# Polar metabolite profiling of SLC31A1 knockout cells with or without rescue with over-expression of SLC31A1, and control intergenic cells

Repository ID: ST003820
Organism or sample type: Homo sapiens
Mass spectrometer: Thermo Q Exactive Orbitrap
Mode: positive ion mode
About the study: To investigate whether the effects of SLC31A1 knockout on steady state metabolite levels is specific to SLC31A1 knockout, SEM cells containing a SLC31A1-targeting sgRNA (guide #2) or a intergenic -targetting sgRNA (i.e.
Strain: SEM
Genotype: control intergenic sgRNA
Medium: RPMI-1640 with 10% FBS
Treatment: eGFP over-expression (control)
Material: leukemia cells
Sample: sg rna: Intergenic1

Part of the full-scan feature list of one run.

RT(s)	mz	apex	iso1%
107	703.575	5.4e7	43
107	746.569	2.1e7	-
107	163.075	1.9e7	10
107	746.606	1.2e7	-
107	768.553	1.1e7	-
107	718.574	9.3e6	45
107	343.154	7.7e6	24
107	752.559	6.9e6	51
107	796.621	6.9e6	-
107	701.558	5.1e6	40
107	774.637	3.7e6	47
107	87.623	3.0e6	-
107	322.201	2.5e6	23
109	376.259	3.8e7	23
109	421.317	9.0e6	23
109	813.683	5.2e6	44
109	474.009	4.4e6	19
109	748.580	3.5e6	38
109	352.160	3.5e6	-
109	85.076	3.4e6	-
109	530.288	2.9e6	32
109	675.543	2.9e6	51
109	449.348	2.7e6	29
111	366.285	2.8e7	19
111	118.065	6.6e6	12
112	149.060	1.0e8	10
112	315.122	3.6e7	21
112	332.149	2.6e7	21
112	524.371	8.1e6	29
112	311.185	6.3e6	19
112	105.033	4.4e6	-
112	470.069	2.4e6	-
114	320.243	9.3e6	16
114	360.180	7.3e6	-
114	218.139	5.9e6	14
114	316.212	4.3e6	15
115	85.076	1.7e7	-
115	103.087	6.4e6	-
115	496.340	5.2e6	30
115	522.356	4.0e6	29
115	106.013	2.6e6	-
117	228.196	1.0e7	14
117	158.154	2.9e6	-
119	152.107	5.2e6	-
119	224.164	2.8e6	-
120	264.078	1.1e7	16
120	243.109	6.5e6	-
120	361.183	6.3e6	12
120	251.185	5.6e6	19
120	327.141	4.5e6	-
120	159.113	4.4e6	-
120	98.071	3.9e6	-
120	159.076	3.5e6	-
120	275.135	3.0e6	-
120	114.037	2.4e6	-
122	274.201	3.5e8	15
122	242.175	6.7e7	13
122	335.106	4.5e7	17
122	160.043	3.5e7	6
122	176.071	1.9e7	11
122	380.164	1.2e7	26
122	357.088	1.0e7	18
122	297.130	7.4e6	13
122	202.119	6.3e6	-
122	245.124	5.7e6	-
122	329.157	5.1e6	12
122	413.189	4.6e6	22
122	210.149	3.3e6	-
122	476.307	2.8e6	34
122	438.267	2.8e6	-
123	170.117	1.7e8	9
123	432.280	3.8e6	19
123	111.080	3.4e6	-
123	433.215	2.8e6	-
125	343.295	4.0e6	24
125	487.224	3.6e6	-
125	274.151	3.3e6	-
125	309.127	2.5e6	-
126	228.159	1.5e8	13
126	226.180	1.6e7	15
126	244.191	1.1e7	13
126	213.098	1.1e7	9
126	401.189	5.1e6	-
126	388.254	4.7e6	24
126	193.143	3.9e6	-
126	126.055	3.3e6	-
126	322.209	3.1e6	-
126	315.141	2.8e6	-
126	283.115	2.6e6	-
128	459.068	2.5e7	25
128	169.072	1.5e7	6
128	85.076	1.5e7	-
128	233.124	9.6e6	7
128	201.098	7.2e6	-
128	344.228	7.0e6	-
128	126.066	6.9e6	-
128	300.202	6.7e6	-
128	103.087	5.4e6	-
128	369.163	5.0e6	13
128	283.175	4.7e6	-
128	99.055	4.5e6	-
128	210.098	2.9e6	-
128	559.257	2.9e6	-
128	198.098	2.6e6	-
128	265.150	2.4e6	-
128	236.047	2.4e6	-
128	212.164	2.3e6	-
130	239.149	1.2e7	12
130	443.197	1.1e7	15
130	285.130	1.1e7	8
130	199.083	1.1e7	-
130	253.104	9.4e6	9
130	371.165	9.3e6	-
130	231.109	9.2e6	9
130	271.115	7.1e6	-
130	357.163	7.0e6	14
130	317.157	6.9e6	-
130	190.119	4.9e6	-
130	389.189	4.9e6	-
130	359.166	4.6e6	-
130	394.241	4.4e6	14
130	241.104	4.3e6	-
130	325.137	4.3e6	-
130	302.196	4.1e6	-
130	285.117	4.0e6	-
130	445.052	4.0e6	22
130	263.135	3.9e6	-
130	288.141	3.8e6	-
130	355.147	3.6e6	-
130	349.183	3.2e6	-
130	305.157	3.1e6	-
130	256.175	2.9e6	-
130	387.173	2.7e6	-
130	527.230	2.6e6	-
130	473.222	2.5e6	-
130	427.096	2.4e6	-
131	192.159	2.2e7	9
131	515.230	4.0e6	19
131	222.031	3.8e6	-
131	441.182	3.1e6	-
131	357.149	2.7e6	-
131	303.141	2.6e6	-
134	112.087	1.0e7	-
134	73.076	7.0e6	-
134	137.082	3.6e6	-
134	118.086	3.4e6	-
134	140.082	3.3e6	-
141	195.123	2.4e7	8
143	101.071	3.4e6	-
144	103.087	3.2e6	-
146	114.091	1.1e7	7
146	85.076	7.2e6	-
149	85.040	6.5e6	3
152	243.106	1.4e7	7
154	157.072	1.3e7	5
154	172.133	9.2e6	11
154	327.139	6.9e6	11
154	114.066	4.9e6	-
154	125.071	3.7e6	7
154	221.124	2.5e6	8
155	189.098	5.4e6	8
157	399.171	4.8e6	-
157	273.130	2.4e6	11
159	85.076	1.7e7	5
159	124.087	1.3e7	7
159	98.071	7.0e6	-
159	103.087	5.9e6	-
162	151.096	1.7e7	7
162	168.123	3.9e6	8
163	187.083	4.5e6	6
163	315.139	3.2e6	11
163	241.091	3.0e6	-
163	229.104	2.5e6	7
168	137.082	3.0e6	-
173	96.044	2.4e6	-
175	202.180	3.1e6	13
178	83.060	1.9e7	4
178	155.081	1.5e7	8
178	250.201	1.1e7	13
178	158.118	5.4e6	9
179	100.076	1.1e7	5
184	123.055	2.2e7	6
184	85.076	7.3e6	-
184	103.087	2.7e6	-
186	113.107	2.8e6	-
189	417.021	6.9e6	20
189	97.040	3.4e6	-
199	130.086	3.6e6	7
199	148.097	3.2e6	7
199	355.145	2.9e6	9
200	85.076	7.2e6	-
200	103.087	4.3e6	-
208	289.092	2.7e7	12
208	127.039	2.0e7	6
208	311.074	1.5e7	13
208	171.113	6.0e6	10
210	104.071	2.9e6	-
211	185.092	1.1e7	8
211	85.076	9.0e6	4
211	103.087	3.9e6	-
215	878.878	2.5e6	34
216	199.080	6.7e6	6
219	232.154	1.9e7	12
219	466.908	1.8e7	17
221	113.071	2.5e7	6
221	145.072	1.7e7	4
221	116.045	4.4e6	3
221	102.066	2.6e6	-
221	482.906	2.4e6	16
223	73.040	2.7e6	-
226	118.123	1.1e7	6
226	73.076	6.0e6	4
226	97.076	2.4e6	-
227	170.081	1.6e7	9
227	99.055	1.0e7	4
229	450.933	3.1e7	16
229	143.081	8.7e6	7
229	157.072	3.4e6	7
229	74.096	2.8e6	6
230	127.050	3.3e6	5
238	85.076	4.0e6	-
238	175.082	3.3e6	5
238	481.048	3.2e6	-
238	101.071	3.1e6	-
243	353.116	3.4e6	-
245	81.045	3.0e6	-
250	445.978	6.0e7	17
251	99.055	7.6e6	5
251	81.045	4.7e6	4
251	139.050	2.8e6	7
253	255.043	3.3e6	-
253	122.071	2.5e6	-
254	157.061	4.9e6	6
256	220.118	1.4e7	-
262	255.043	1.1e7	10
262	73.076	9.6e6	4
262	112.087	7.1e6	-
262	143.081	6.1e6	7
262	97.076	4.1e6	-
262	101.071	3.8e6	-
262	98.071	3.8e6	-
262	137.082	3.1e6	-
262	140.082	2.5e6	-
264	136.062	1.7e7	5
272	112.087	1.6e7	5
272	73.076	1.1e7	-
272	255.043	1.0e7	9
272	137.082	6.1e6	-
272	151.098	5.2e6	-
272	337.031	4.7e6	14
272	140.082	4.2e6	-
272	97.076	3.9e6	-
272	111.092	3.9e6	-
272	163.098	3.6e6	-
272	136.087	3.4e6	-
272	98.071	3.4e6	-
272	154.097	3.3e6	-
272	122.071	3.3e6	-
272	110.071	3.1e6	-
272	179.093	3.0e6	-
272	101.071	2.8e6	-
272	139.098	2.8e6	-
272	125.082	2.7e6	-
272	190.108	2.6e6	-
272	193.108	2.6e6	-
272	126.102	2.6e6	-
272	149.082	2.6e6	-
272	155.093	2.5e6	-
272	165.113	2.5e6	-
272	181.108	2.4e6	-
272	194.104	2.4e6	-
272	217.120	2.4e6	-
277	114.066	3.3e7	5
277	117.085	2.3e7	4
280	129.066	6.5e6	6
291	130.159	4.1e6	-
294	88.076	4.2e6	5
297	130.159	6.5e6	8
302	166.086	6.7e7	10
302	120.081	4.5e7	9
302	129.105	3.9e7	-
302	111.081	2.6e6	-
304	175.110	5.8e6	-
305	176.113	7.5e7	-
310	140.107	4.9e6	9
310	111.081	4.2e6	6
315	414.006	5.7e7	-
315	809.978	6.8e6	36
315	416.001	4.6e6	-
323	73.076	3.3e6	-
323	112.087	3.2e6	-
326	86.096	1.2e7	-
326	415.009	9.1e6	-
329	353.117	1.9e7	16
329	111.055	1.8e7	6
329	309.127	3.5e6	14
329	138.116	2.5e6	-
331	144.982	1.0e7	4
331	173.092	4.0e6	7
332	158.118	3.0e7	0
332	129.066	1.1e7	6
332	418.961	4.0e6	15
332	159.121	2.6e6	5
332	814.934	2.4e6	33
334	132.102	2.0e8	0
334	86.096	4.3e7	-
334	133.105	1.4e7	3
334	83.060	5.5e6	-
335	139.119	7.6e7	0
335	118.086	4.4e6	-
337	284.070	2.9e6	-
342	221.092	6.2e6	11
343	104.071	3.3e6	-
343	760.585	3.0e6	44
345	204.123	2.1e7	9
345	112.087	3.3e6	-
347	83.060	5.4e6	-
347	239.139	2.6e6	-
351	73.076	2.8e6	-
356	162.076	3.8e6	7
359	86.096	4.5e7	6
361	92.110	1.5e7	-
361	83.060	5.3e6	-
361	118.082	3.3e6	-
362	118.086	4.3e8	6
362	130.159	2.6e6	-
366	118.091	3.3e6	-
366	118.090	2.4e6	-
370	83.060	5.0e6	-
373	155.054	1.1e7	4
373	133.072	9.7e6	3
375	104.071	3.9e6	-
375	239.086	2.6e6	7
377	164.092	2.3e6	8
378	145.072	2.5e6	5
380	104.053	3.4e6	5
381	188.071	2.1e7	11
381	205.097	2.0e7	11
381	73.076	6.0e6	-
381	112.087	5.0e6	-
383	156.072	5.5e7	-
383	150.058	4.8e7	6
383	133.032	1.3e7	5
383	109.063	3.3e6	-
383	155.069	2.6e6	-
383	158.068	2.5e6	6
383	118.123	2.5e6	8
385	138.048	1.6e7	-
385	185.064	3.8e6	5
388	83.060	5.0e6	-
389	90.055	1.5e7	-
389	120.065	2.7e6	-
391	90.091	7.0e6	5
391	102.055	3.5e6	5
396	136.062	2.7e6	-
397	159.076	2.8e7	7
397	141.066	2.2e7	6
397	73.065	7.2e6	5
409	227.086	4.8e6	6
418	104.071	5.8e6	5
418	203.139	4.8e6	10
418	204.044	2.7e6	8
418	241.079	2.5e6	8
420	436.143	9.5e6	15
420	171.113	8.3e6	9
420	211.069	5.7e6	8
420	148.097	2.7e6	7
421	143.045	3.8e7	6
421	125.035	2.4e7	5
421	127.050	2.1e7	5
421	166.061	2.0e7	8
421	109.040	6.0e6	6
421	189.087	4.7e6	7
421	130.050	4.4e6	5
421	205.118	4.1e6	9
421	199.071	3.2e6	-
421	171.076	2.7e6	6
421	234.077	2.6e6	9
423	157.061	1.4e7	7
423	139.050	9.9e6	6
423	191.103	7.0e6	8
423	190.107	6.2e6	9
423	261.144	2.8e6	11
426	170.092	3.5e7	8
426	124.087	6.0e6	7
428	88.076	1.0e7	5
429	118.086	6.1e7	6
429	124.100	3.9e7	-
429	72.081	9.2e6	4
429	77.091	9.0e6	-
431	230.186	5.3e6	12
433	120.065	5.0e6	-
433	74.096	4.4e6	-
434	156.102	3.9e6	9
436	73.076	3.9e6	-
436	116.064	2.5e6	-
437	116.071	7.6e8	-
439	116.074	5.7e6	-
441	173.056	4.4e6	9
441	155.045	3.7e6	8
